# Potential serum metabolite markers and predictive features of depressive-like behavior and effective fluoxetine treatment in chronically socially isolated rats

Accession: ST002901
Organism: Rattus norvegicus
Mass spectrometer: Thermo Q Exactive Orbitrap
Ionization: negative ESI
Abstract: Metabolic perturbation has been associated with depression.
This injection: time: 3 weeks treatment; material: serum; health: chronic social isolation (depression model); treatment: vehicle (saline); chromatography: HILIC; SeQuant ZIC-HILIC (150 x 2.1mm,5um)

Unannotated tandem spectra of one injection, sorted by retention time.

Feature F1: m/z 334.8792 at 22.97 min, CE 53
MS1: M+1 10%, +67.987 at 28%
64.982,0.874
73.990,0.786
123.850,0.869
144.961,0.967
146.983,0.902
160.043,1.000
246.990,0.995

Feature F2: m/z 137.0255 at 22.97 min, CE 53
54.009,0.308
79.055,0.304
93.035,1.000
95.963,0.335
105.899,0.349

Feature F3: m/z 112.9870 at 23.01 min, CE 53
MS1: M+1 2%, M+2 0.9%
59.892,0.051
60.601,0.050
67.865,0.054
68.996,1.000
77.439,0.061
78.095,0.057
79.771,0.064
82.712,0.067

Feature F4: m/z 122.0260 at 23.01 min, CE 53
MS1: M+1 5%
57.976,0.501
88.014,0.733
94.031,0.568
122.026,1.000

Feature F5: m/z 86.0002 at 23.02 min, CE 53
51.556,0.566
54.048,0.500
83.586,0.593
86.000,1.000

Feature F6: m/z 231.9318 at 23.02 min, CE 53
51.515,0.673
52.161,0.914
53.127,0.705
86.701,0.827
106.348,0.949
108.905,0.905
127.868,1.000
133.243,0.836
171.224,0.990
176.497,0.929

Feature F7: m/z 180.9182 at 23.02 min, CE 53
50.829,0.573
57.683,0.662
62.313,0.604
63.947,0.831
92.921,0.752
121.474,1.000
164.880,0.990

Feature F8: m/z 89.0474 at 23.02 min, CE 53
71.014,1.000
87.009,0.588

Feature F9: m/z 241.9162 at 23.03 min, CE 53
55.240,0.842
67.652,0.807
75.573,0.783
91.977,1.000
114.844,0.809
232.849,0.764

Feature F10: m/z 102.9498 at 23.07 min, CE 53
57.034,0.407
59.014,1.000
73.029,0.468
87.926,0.596

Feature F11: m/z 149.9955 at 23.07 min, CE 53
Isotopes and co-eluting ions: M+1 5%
51.311,0.838
53.944,0.795
62.103,0.766
71.071,0.748
71.688,0.752
108.140,0.962
144.768,1.000

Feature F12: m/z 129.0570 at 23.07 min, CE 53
57.992,0.582
84.944,1.000
91.974,0.805

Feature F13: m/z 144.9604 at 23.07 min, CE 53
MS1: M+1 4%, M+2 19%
50.504,0.469
67.354,0.647
85.802,0.628
87.926,1.000
100.955,0.751
101.205,0.665
136.335,0.715
144.960,0.624

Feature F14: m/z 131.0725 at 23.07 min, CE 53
50.870,0.687
51.325,0.651
56.097,0.766
63.181,0.810
63.224,0.946
85.067,1.000

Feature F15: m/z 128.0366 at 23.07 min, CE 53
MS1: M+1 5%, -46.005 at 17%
63.315,0.923
67.576,1.000
84.093,0.875

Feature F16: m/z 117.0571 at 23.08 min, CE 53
51.914,0.593
59.014,0.775
71.050,0.551
99.926,1.000

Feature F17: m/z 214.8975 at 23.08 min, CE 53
70.450,0.497
102.149,0.628
122.895,0.731
178.921,1.000
190.610,0.698

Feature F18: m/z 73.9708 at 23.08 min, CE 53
66.513,1.000
66.532,0.727
69.893,0.828

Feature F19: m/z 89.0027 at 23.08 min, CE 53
71.014,1.000
87.009,0.704

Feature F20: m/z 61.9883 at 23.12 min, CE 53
61.988,1.000

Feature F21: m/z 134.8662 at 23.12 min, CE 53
54.035,0.072
90.032,0.089
91.970,0.092
91.975,0.126
134.867,1.000

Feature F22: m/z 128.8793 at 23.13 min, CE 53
57.526,0.438
61.457,0.535
71.267,0.526
73.925,0.462
84.944,1.000
96.425,0.499
100.433,0.550
107.356,0.514
107.808,0.575
128.879,0.838

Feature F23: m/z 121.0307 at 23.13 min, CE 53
51.026,0.148
65.976,0.213
96.045,0.221
121.031,1.000

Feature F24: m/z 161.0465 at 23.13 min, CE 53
58.467,0.720
59.810,0.708
139.123,0.895
156.852,1.000

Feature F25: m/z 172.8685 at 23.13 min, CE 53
56.997,0.394
60.076,0.387
65.887,0.399
116.984,0.462
119.022,0.410
128.879,1.000

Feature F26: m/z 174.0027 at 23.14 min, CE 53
61.988,1.000
82.042,0.092
91.975,0.104
145.090,0.116

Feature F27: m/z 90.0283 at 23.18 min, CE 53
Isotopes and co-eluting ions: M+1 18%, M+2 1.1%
52.560,0.043
57.569,0.047
59.849,0.045
61.082,0.045
72.673,0.058
87.086,0.055
90.028,1.000

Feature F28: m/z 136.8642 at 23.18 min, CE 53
69.103,0.268
87.873,0.233
93.035,1.000
127.898,0.283
136.864,0.643

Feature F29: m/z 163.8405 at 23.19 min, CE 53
50.331,0.904
54.149,0.834
57.943,0.839
64.099,0.916
73.372,1.000

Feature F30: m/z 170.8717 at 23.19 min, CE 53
51.314,0.487
75.792,0.536
88.414,0.545
91.203,0.615
105.581,0.599
126.882,1.000
164.854,0.622
168.395,0.560
